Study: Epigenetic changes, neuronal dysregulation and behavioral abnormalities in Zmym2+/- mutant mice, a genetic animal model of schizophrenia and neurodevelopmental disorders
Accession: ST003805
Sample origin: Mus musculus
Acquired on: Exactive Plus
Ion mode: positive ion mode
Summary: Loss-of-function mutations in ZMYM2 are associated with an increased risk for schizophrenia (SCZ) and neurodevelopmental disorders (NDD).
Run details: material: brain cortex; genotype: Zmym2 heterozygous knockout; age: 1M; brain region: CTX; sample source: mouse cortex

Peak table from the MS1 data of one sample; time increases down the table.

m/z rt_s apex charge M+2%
400.936 804 8.5e4 - -
259.066 804 7.8e4 - -
353.266 804 3.9e5 1 -
302.938 804 3.8e5 - -
248.966 804 3.3e5 - -
240.967 804 2.1e5 - -
238.067 805 5.1e5 - -
381.298 805 3.7e5 - -
360.324 805 2.2e5 - -
402.358 805 1.4e5 - -
364.908 805 9.9e4 - -
927.835 805 8.8e4 - -
284.993 807 1.8e5 - -
236.062 807 7.3e4 - -
424.897 808 7.5e4 - -
376.974 808 7.7e4 - -
370.925 809 1.2e5 - -
236.059 809 8.7e4 - -
414.951 810 9.6e4 - -
330.969 810 7.0e4 - -
226.951 811 3.7e5 - -
434.275 811 2.9e5 - -
236.084 811 8.5e4 - -
239.071 811 7.8e4 - -
413.266 811 2.5e5 - -
245.132 811 2.0e5 - -
242.949 811 8.5e4 - -
238.078 811 7.0e4 - -
270.978 812 6.5e5 - -
330.068 813 8.4e4 - -
304.284 813 2.2e5 - -
422.326 813 1.8e5 - -
252.045 813 4.2e5 - -
332.948 813 1.9e5 - -
356.909 813 8.0e4 - -
242.212 814 8.8e4 - -
385.235 814 2.1e5 - -
310.936 814 1.1e5 - -
434.170 815 1.3e5 - -
365.105 815 1.2e5 - -
